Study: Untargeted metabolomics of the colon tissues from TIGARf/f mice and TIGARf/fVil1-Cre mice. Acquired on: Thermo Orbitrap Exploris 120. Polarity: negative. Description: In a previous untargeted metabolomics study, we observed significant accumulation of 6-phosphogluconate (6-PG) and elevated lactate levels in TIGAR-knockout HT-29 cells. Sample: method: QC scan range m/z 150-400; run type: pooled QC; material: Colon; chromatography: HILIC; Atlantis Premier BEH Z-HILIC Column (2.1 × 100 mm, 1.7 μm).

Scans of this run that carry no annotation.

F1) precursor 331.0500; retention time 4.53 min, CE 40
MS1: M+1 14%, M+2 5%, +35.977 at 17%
Ion m/z	INTENSITY
67.8884	3.6
100.9860	3.8
167.0442	24.0
201.0718	39.5
202.0788	94.1
203.0872	100.0
249.0483	6.4
288.2191	4.0

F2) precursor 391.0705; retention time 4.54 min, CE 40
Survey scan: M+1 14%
Ion m/z	INTENSITY
61.9887	3.2
68.0277	2.9
127.0515	3.3
145.0629	9.6
201.0723	45.4
202.0788	97.4
203.0874	100.0
227.0668	4.3
384.7327	3.5

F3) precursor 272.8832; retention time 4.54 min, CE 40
Ion m/z	INTENSITY
53.0443	3.0
80.0929	2.8
104.9273	2.9
116.9290	18.9
201.0715	41.1
202.0788	100.0
203.0874	90.5

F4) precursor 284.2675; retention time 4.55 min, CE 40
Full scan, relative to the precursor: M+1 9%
Ion m/z	INTENSITY
112.1253	2.9
141.0887	4.0
148.0972	3.6
201.0715	48.7
202.0788	99.6
202.9792	3.2
203.0872	100.0
275.3409	3.4
284.2692	13.3

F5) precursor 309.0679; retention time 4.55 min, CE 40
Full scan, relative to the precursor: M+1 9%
Ion m/z	INTENSITY
145.0619	8.5
201.0721	38.5
202.0788	91.3
203.0869	100.0
217.1645	3.6

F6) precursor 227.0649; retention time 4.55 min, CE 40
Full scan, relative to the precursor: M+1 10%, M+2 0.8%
Ion m/z	INTENSITY
128.0549	3.6
146.0658	7.6
176.8594	3.1
201.0714	44.7
202.0788	100.0
203.0869	98.7

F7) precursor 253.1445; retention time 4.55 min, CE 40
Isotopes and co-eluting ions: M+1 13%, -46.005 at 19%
Ion m/z	INTENSITY
56.0642	3.1
201.0716	44.6
202.0788	96.2
203.0872	100.0

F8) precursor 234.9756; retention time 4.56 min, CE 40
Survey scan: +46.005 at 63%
Ion m/z	INTENSITY
59.0139	20.6
116.9285	26.2
125.8796	3.4
201.0715	52.4
202.0788	94.3
203.0869	100.0

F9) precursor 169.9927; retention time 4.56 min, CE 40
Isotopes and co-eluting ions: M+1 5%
Ion m/z	INTENSITY
51.6877	86.7
77.2757	95.7
84.5542	99.2
93.8391	92.1
96.8613	100.0
102.1460	95.1
147.8196	90.0
164.1225	89.6

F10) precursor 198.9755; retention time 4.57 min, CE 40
Ion m/z	INTENSITY
64.3827	98.5
65.4787	100.0

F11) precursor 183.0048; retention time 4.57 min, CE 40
Ion m/z	INTENSITY
55.8311	38.9
58.1289	37.5
69.2288	50.0
80.4988	39.7
85.1826	38.5
117.9180	36.5
183.0049	100.0

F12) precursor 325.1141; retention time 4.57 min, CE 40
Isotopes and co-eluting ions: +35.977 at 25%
Ion m/z	INTENSITY
59.0140	9.1
89.0247	3.7
158.8395	3.1
201.0717	48.9
202.0557	5.8
202.0788	86.9
202.9790	2.9
203.0871	100.0
219.0815	4.1

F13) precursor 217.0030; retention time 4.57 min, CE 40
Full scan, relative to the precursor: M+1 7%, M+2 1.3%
Ion m/z	INTENSITY
59.0138	15.7
60.0173	6.8
175.9963	3.2
201.0715	39.4
202.0788	90.5
203.0872	100.0

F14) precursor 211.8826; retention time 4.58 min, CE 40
Ion m/z	INTENSITY
56.9955	3.0
64.9706	4.4
101.0475	3.2
126.9056	22.0
141.0014	6.2
201.0714	55.1
202.0556	6.8
202.0788	100.0
203.0872	94.2

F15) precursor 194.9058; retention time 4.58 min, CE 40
Ion m/z	INTENSITY
55.4129	54.4
71.5875	47.4
112.5484	43.4
177.8963	100.0

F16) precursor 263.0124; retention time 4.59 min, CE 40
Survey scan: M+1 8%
Ion m/z	INTENSITY
59.0140	8.2
141.0179	5.4
201.0715	49.0
202.0788	90.8
202.9774	4.1
203.0872	100.0

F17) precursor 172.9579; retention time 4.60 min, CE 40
Ion m/z	INTENSITY
59.0139	100.0
70.8773	41.0
87.0085	62.4
108.9916	74.8
139.1138	44.1
142.8578	44.5

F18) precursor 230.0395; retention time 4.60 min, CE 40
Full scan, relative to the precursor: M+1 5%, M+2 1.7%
Ion m/z	INTENSITY
61.9884	74.2
127.0514	4.4
145.0623	11.5
154.8108	2.9
171.8309	3.0
201.0714	39.1
202.0578	2.4
202.0788	93.2
203.0874	100.0

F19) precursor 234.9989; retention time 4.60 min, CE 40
Ion m/z	INTENSITY
59.0138	43.6
78.9593	9.7
89.0134	2.8
131.9308	2.7
152.9961	34.0
168.9897	5.5
174.8142	3.0
177.2083	3.0
201.0713	42.6
202.0557	4.8
202.0788	83.0
203.0870	100.0

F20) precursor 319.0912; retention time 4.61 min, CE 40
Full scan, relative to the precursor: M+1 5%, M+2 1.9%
Ion m/z	INTENSITY
61.9884	57.8
121.0121	2.7
201.0714	47.1
202.0788	100.0
203.0874	89.7
222.9469	3.4

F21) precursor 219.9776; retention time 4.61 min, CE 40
Ion m/z	INTENSITY
53.0371	3.1
61.9883	24.3
75.0088	7.2
135.0301	11.5
152.0993	2.8
201.0716	39.7
202.0788	91.9
202.9762	4.3
203.0870	100.0

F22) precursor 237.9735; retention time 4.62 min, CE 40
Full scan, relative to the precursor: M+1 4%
Ion m/z	INTENSITY
59.0140	3.1
61.9884	27.6
62.9386	2.8
78.9591	3.9
152.9957	18.0
169.0570	3.4
201.0717	46.3
202.0788	93.7
202.9787	3.6
203.0869	100.0

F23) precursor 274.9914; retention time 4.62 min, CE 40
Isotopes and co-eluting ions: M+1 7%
Ion m/z	INTENSITY
56.0025	3.2
59.0140	4.2
60.8889	3.6
78.9591	28.5
153.0270	3.0
192.9888	9.6
201.0716	55.0
202.0788	100.0
202.9786	4.1
203.0869	99.3

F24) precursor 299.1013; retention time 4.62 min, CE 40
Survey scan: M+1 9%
Ion m/z	INTENSITY
59.0140	13.8
78.9597	3.3
83.0961	3.2
174.9930	5.0
201.0716	42.0
202.0788	100.0
203.0524	3.2
203.0873	92.8
217.0038	13.0
242.0816	7.8

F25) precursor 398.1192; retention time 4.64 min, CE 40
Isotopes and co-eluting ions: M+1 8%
Ion m/z	INTENSITY
59.0140	10.7
141.0175	6.7
201.0711	43.5
202.0788	100.0
202.9773	4.0
203.0871	97.6
342.2508	3.2

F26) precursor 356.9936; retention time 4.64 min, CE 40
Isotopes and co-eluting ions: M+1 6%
Ion m/z	INTENSITY
59.0140	4.0
78.9591	12.9
144.0943	3.3
192.9899	5.5
201.0716	46.2
202.0788	98.5
202.9777	4.7
203.0872	100.0
274.9916	10.1

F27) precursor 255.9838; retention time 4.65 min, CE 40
Ion m/z	INTENSITY
61.9886	3.4
68.8975	2.0
78.9594	7.9
98.9561	2.6
201.0718	45.9
202.0788	96.4
203.0536	2.8
203.0871	100.0

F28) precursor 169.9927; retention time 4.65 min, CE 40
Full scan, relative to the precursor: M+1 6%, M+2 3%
Ion m/z	INTENSITY
77.6899	81.6
88.8717	87.5
149.2627	100.0

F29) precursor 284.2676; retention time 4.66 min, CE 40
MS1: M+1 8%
Ion m/z	INTENSITY
61.9885	3.8
83.0195	3.1
201.0714	45.8
202.0788	96.0
203.0507	3.9
203.0868	100.0
246.8848	2.4
284.2685	8.5

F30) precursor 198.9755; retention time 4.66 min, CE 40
Ion m/z	INTENSITY
96.5715	100.0
115.9569	80.7
123.9824	83.6

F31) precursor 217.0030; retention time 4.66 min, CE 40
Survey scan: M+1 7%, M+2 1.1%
Ion m/z	INTENSITY
55.0712	2.5
59.0140	22.0
60.0174	6.7
113.9199	2.3
143.9662	2.7
174.9928	2.7
175.9974	2.9
190.1630	2.5
201.0716	46.4
202.0788	100.0
202.9785	4.1
203.0872	99.8

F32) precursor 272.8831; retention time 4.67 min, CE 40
Ion m/z	INTENSITY
116.9290	13.2
126.1397	2.8
201.0717	43.8
202.0788	87.3
203.0871	100.0
229.1551	2.6
232.2137	2.5
272.8811	2.8

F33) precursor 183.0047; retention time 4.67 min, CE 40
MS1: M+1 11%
Ion m/z	INTENSITY
52.3249	36.2
61.9876	36.8
62.6931	36.7
104.3492	37.4
183.0051	100.0

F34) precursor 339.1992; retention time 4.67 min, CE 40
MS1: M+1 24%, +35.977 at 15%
Ion m/z	INTENSITY
63.0203	2.8
183.0121	3.5
201.0712	44.6
202.0788	94.4
203.0872	100.0
240.0055	2.7
339.1985	12.9

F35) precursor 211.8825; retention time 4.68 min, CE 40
Ion m/z	INTENSITY
63.9625	3.1
64.9699	3.0
79.0037	2.5
126.9047	16.8
201.0714	43.1
202.0788	84.6
202.9765	3.0
203.0870	100.0

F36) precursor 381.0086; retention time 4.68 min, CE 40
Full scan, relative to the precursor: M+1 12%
Ion m/z	INTENSITY
54.9395	2.3
59.0142	9.0
201.0715	50.0
202.0788	93.3
203.0871	100.0
217.0025	14.6

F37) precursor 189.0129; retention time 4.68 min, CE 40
Ion m/z	INTENSITY
60.4781	10.8
61.9884	100.0
68.7575	9.7
104.0359	16.8
121.3026	10.6

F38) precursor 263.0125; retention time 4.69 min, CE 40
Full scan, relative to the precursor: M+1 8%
Ion m/z	INTENSITY
59.0140	7.0
107.9523	2.8
141.0189	2.9
201.0713	50.8
202.0788	92.1
203.0871	100.0

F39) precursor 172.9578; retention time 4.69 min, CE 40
Ion m/z	INTENSITY
51.0894	52.0
54.7597	53.8
59.0142	100.0

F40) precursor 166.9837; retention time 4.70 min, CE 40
Ion m/z	INTENSITY
50.4617	81.4
52.5388	88.2
83.3334	88.7
122.1632	79.0
166.9831	100.0

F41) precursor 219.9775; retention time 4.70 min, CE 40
Ion m/z	INTENSITY
61.9884	27.2
67.9893	2.5
74.9421	2.8
99.8914	2.1
108.1134	2.8
201.0715	38.7
202.0788	80.6
203.0870	100.0

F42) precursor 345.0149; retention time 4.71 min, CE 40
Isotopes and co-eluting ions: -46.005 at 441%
Ion m/z	INTENSITY
50.9458	2.5
59.0139	19.3
141.0173	13.1
201.0717	48.2
202.0788	88.2
203.0517	3.0
203.0869	100.0
337.2369	2.9

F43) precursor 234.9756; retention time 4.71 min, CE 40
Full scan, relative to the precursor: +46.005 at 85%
Ion m/z	INTENSITY
59.0139	14.3
116.9289	19.8
118.9548	2.6
139.9503	3.2
161.9368	2.6
179.8193	2.6
201.0712	45.6
202.0788	95.6
202.9778	3.0
203.0871	100.0

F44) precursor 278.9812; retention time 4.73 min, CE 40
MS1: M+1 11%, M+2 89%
Ion m/z	INTENSITY
100.9333	16.6
114.8748	2.8
154.9449	4.8
201.0716	48.2
202.0587	2.2
202.0788	89.8
202.9796	3.9
203.0872	100.0

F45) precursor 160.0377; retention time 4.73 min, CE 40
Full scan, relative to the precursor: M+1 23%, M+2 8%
Ion m/z	INTENSITY
66.0100	20.5
78.9534	11.7
117.9289	10.8
133.0269	100.0
160.0384	56.6

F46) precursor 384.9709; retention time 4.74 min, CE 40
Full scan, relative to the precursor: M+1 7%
Ion m/z	INTENSITY
201.0714	52.0
202.0788	96.2
203.0872	100.0
203.1625	3.0

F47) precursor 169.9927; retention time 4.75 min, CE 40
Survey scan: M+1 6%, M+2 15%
Ion m/z	INTENSITY
51.4184	81.9
61.6774	100.0
66.1464	92.0
97.4931	93.5
144.2389	79.3
147.2281	88.5

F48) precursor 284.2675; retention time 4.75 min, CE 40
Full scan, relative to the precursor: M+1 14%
Ion m/z	INTENSITY
61.9883	6.8
201.0710	52.0
202.0788	100.0
203.0869	97.0
284.2670	14.5

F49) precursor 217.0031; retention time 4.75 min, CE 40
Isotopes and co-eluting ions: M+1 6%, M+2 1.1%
Ion m/z	INTENSITY
59.0139	22.1
60.0174	11.0
88.9161	2.8
174.9928	4.0
175.9955	4.4
201.0716	45.9
202.0788	96.9
203.0870	100.0

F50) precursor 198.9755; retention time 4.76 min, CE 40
Ion m/z	INTENSITY
53.1632	100.0
57.0749	80.5
91.5411	92.1
115.4894	84.5
158.7531	85.3
163.4532	90.5

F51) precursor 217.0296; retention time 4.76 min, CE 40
Ion m/z	INTENSITY
59.0138	100.0
132.9821	2.6
174.9925	28.0
201.0715	12.1
202.0788	21.6
203.0869	23.9

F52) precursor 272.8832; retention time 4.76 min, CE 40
Ion m/z	INTENSITY
64.9011	2.7
116.9288	16.6
156.8166	3.2
201.0716	42.1
202.0560	2.7
202.0788	92.3
203.0875	100.0
272.8827	4.8

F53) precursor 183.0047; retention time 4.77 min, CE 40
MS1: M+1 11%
Ion m/z	INTENSITY
64.4436	83.9
70.9352	60.6
183.0060	100.0

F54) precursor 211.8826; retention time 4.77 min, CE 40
Ion m/z	INTENSITY
64.9706	3.2
81.0119	2.7
82.9437	2.8
126.9050	23.1
201.0711	46.4
202.0788	97.0
203.0520	3.8
203.0868	100.0

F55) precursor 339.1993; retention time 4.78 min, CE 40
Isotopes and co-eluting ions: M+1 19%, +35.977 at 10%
Ion m/z	INTENSITY
115.0328	3.1
124.9842	3.3
183.0131	4.8
201.0712	49.7
202.0788	100.0
202.9782	3.0
203.0870	98.6
336.7897	3.2
339.1998	13.4

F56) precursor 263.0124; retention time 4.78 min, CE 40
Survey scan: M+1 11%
Ion m/z	INTENSITY
59.0139	10.4
59.0832	2.9
71.9809	3.3
141.0173	7.1
201.0711	53.2
202.0788	100.0
203.0871	92.5
203.1707	3.3
239.8027	3.0

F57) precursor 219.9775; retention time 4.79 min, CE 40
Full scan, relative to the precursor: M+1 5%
Ion m/z	INTENSITY
61.9885	36.5
112.1383	3.6
191.7820	2.8
201.0715	47.3
202.0788	96.9
203.0872	100.0

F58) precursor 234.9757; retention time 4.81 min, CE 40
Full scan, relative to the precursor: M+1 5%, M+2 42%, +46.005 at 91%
Ion m/z	INTENSITY
59.0140	12.6
116.9286	28.0
201.0712	55.4
202.0788	100.0
203.0871	87.8

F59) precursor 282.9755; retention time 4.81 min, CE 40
Ion m/z	INTENSITY
59.0140	4.5
90.0891	2.6
118.9694	4.4
201.0715	50.6
202.0788	92.3
203.0505	4.5
203.0870	100.0

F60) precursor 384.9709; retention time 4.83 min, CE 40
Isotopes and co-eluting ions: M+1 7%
Ion m/z	INTENSITY
201.0714	49.0
202.0788	100.0
203.0871	95.8
377.8086	3.2

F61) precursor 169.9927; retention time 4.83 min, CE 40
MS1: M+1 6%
Ion m/z	INTENSITY
74.3650	96.4
87.7185	100.0
131.2078	99.8

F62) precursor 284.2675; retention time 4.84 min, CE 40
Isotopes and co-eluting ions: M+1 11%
Ion m/z	INTENSITY
61.9884	5.9
119.9474	5.0
180.1701	3.0
201.0717	39.1
202.0788	100.0
203.0869	95.5
238.9778	3.4
284.2684	12.2

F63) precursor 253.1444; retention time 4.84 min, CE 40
Ion m/z	INTENSITY
152.1631	3.0
201.0718	41.5
202.0581	2.4
202.0788	89.5
203.0519	3.4
203.0874	100.0
219.0822	3.3

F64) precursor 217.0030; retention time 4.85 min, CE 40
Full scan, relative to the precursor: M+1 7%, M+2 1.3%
Ion m/z	INTENSITY
59.0139	18.9
60.0174	8.4
60.0313	2.8
62.9933	2.7
123.1656	3.3
175.9963	7.7
189.1507	2.9
201.0717	49.6
202.0788	100.0
203.0871	99.7

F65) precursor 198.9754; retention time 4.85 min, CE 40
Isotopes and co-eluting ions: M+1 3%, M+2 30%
Ion m/z	INTENSITY
52.6489	89.2
77.6375	93.8
80.1050	94.0
85.5111	100.0
140.1941	95.5

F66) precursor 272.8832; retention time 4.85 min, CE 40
Ion m/z	INTENSITY
104.0182	2.8
104.9997	2.7
105.0089	3.2
116.9288	22.7
201.0719	49.4
202.0788	94.4
203.0871	100.0
272.8856	3.2

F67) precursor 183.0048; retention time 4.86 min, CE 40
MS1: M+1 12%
Ion m/z	INTENSITY
66.1136	43.7
80.2806	50.2
183.0043	100.0

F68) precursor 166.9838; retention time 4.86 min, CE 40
Ion m/z	INTENSITY
60.9787	58.7
88.9303	60.2
97.0298	61.8
98.0199	63.4
101.9904	60.8
148.9732	85.3
166.9839	100.0

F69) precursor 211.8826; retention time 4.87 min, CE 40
Ion m/z	INTENSITY
61.9882	3.0
92.8960	3.3
126.9053	20.0
201.0714	46.9
202.0788	98.6
203.0870	100.0

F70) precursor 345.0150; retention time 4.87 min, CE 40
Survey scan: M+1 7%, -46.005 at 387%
Ion m/z	INTENSITY
52.9931	3.1
58.0342	2.8
59.0138	21.6
65.0013	3.4
141.0168	20.0
201.0718	46.2
202.0788	91.0
203.0870	100.0
221.0963	3.6

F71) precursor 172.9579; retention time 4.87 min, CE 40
Ion m/z	INTENSITY
59.0139	84.2
80.5748	74.7
91.4018	65.1
156.9450	100.0

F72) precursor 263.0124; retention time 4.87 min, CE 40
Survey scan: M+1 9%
Ion m/z	INTENSITY
59.0140	11.4
68.9799	3.1
201.0715	43.3
202.0788	100.0
203.0870	98.0

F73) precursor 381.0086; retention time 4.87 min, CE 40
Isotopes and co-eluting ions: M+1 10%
Ion m/z	INTENSITY
57.9384	3.0
59.0139	13.7
64.8952	3.5
174.9926	5.8
201.0719	46.3
202.0788	90.4
203.0871	100.0
217.0031	21.4
367.1745	3.4

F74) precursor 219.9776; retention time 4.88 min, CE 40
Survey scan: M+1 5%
Ion m/z	INTENSITY
61.9884	41.1
62.0825	3.5
201.0715	45.1
202.0788	91.0
203.0872	100.0

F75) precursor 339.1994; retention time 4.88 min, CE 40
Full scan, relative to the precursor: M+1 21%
Ion m/z	INTENSITY
183.0131	6.6
201.0717	49.0
202.0788	100.0
203.0870	97.9
339.2000	14.2

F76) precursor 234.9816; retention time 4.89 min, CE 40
Ion m/z	INTENSITY
59.0139	47.7
168.9902	4.3
201.0715	52.8
202.0788	96.2
203.0503	4.3
203.0872	100.0

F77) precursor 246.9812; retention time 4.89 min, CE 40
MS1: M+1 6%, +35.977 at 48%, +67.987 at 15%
Ion m/z	INTENSITY
50.9544	3.1
59.0140	4.8
93.8658	2.6
94.0622	2.8
138.8244	2.9
141.0167	3.1
163.9417	2.6
201.0713	48.7
202.0788	90.4
203.0871	100.0

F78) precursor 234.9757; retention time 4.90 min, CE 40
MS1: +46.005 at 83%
Ion m/z	INTENSITY
59.0140	18.3
116.9288	25.0
151.0291	2.9
178.1511	3.1
201.0713	47.1
201.0947	2.4
201.2347	3.9
202.0788	89.1
203.0873	100.0

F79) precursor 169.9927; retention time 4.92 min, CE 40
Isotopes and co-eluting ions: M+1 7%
Ion m/z	INTENSITY
65.8869	81.9
84.1043	95.3
97.0238	100.0
108.8955	84.8

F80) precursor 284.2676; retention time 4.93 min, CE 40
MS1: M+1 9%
Ion m/z	INTENSITY
61.9886	5.5
201.0714	52.3
202.0788	84.7
203.0869	100.0
244.9539	2.9
284.2678	10.2

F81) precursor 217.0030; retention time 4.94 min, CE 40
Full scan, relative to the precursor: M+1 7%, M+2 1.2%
Ion m/z	INTENSITY
58.9128	3.5
59.0138	23.3
60.0172	17.2
62.9939	3.2
91.9531	3.4
174.9924	3.6
175.9955	5.4
201.0711	62.6
202.0788	100.0
203.0521	3.8
203.0873	93.3

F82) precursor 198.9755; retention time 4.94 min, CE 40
Ion m/z	INTENSITY
58.8543	85.8
62.7545	94.1
65.9682	97.1
80.1453	85.3
82.2623	85.9
86.7735	94.3
96.7516	83.0
100.6724	100.0
124.2931	88.3

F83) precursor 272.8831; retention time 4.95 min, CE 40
Ion m/z	INTENSITY
97.9587	3.2
116.9288	22.2
201.0713	41.1
202.0788	87.8
203.0870	100.0
241.1720	3.1

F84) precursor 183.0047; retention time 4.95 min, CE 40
Ion m/z	INTENSITY
52.0542	43.9
58.5108	48.1
59.9091	46.6
176.6204	48.7
183.0046	100.0

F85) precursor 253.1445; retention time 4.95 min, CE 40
Ion m/z	INTENSITY
51.9452	3.4
201.0714	58.8
202.0788	100.0
203.0872	95.8

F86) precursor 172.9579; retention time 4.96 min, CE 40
Ion m/z	INTENSITY
59.0139	95.9
108.9906	100.0
110.0921	56.0
135.9290	57.1
156.9457	64.4

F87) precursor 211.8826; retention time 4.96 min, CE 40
Ion m/z	INTENSITY
61.9886	3.1
126.9050	22.4
201.0716	46.7
202.0788	95.6
202.9768	3.7
203.0873	100.0

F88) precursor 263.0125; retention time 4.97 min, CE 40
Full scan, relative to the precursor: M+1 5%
Ion m/z	INTENSITY
59.0141	11.5
201.0712	41.1
202.0788	100.0
203.0509	3.8
203.0871	94.8

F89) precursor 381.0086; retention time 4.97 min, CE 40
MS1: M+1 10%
Ion m/z	INTENSITY
59.0107	3.1
59.0141	11.3
68.0041	2.6
100.0499	2.5
174.9928	3.3
201.0713	42.6
202.0788	96.8
203.0872	100.0
217.0024	17.2
333.3047	3.3

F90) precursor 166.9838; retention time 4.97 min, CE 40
Ion m/z	INTENSITY
52.9519	38.4
68.9958	62.5
69.0982	42.1
99.0553	38.8
106.9182	50.6
148.9732	73.8
166.9837	100.0

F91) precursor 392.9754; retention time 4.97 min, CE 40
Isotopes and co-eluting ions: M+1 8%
Ion m/z	INTENSITY
50.0132	2.8
61.9884	9.3
79.0262	3.0
79.9981	3.4
111.9929	3.0
146.9656	3.9
185.0792	2.9
201.0716	44.8
202.0788	96.9
203.0872	100.0
324.0897	3.9
392.9763	3.1
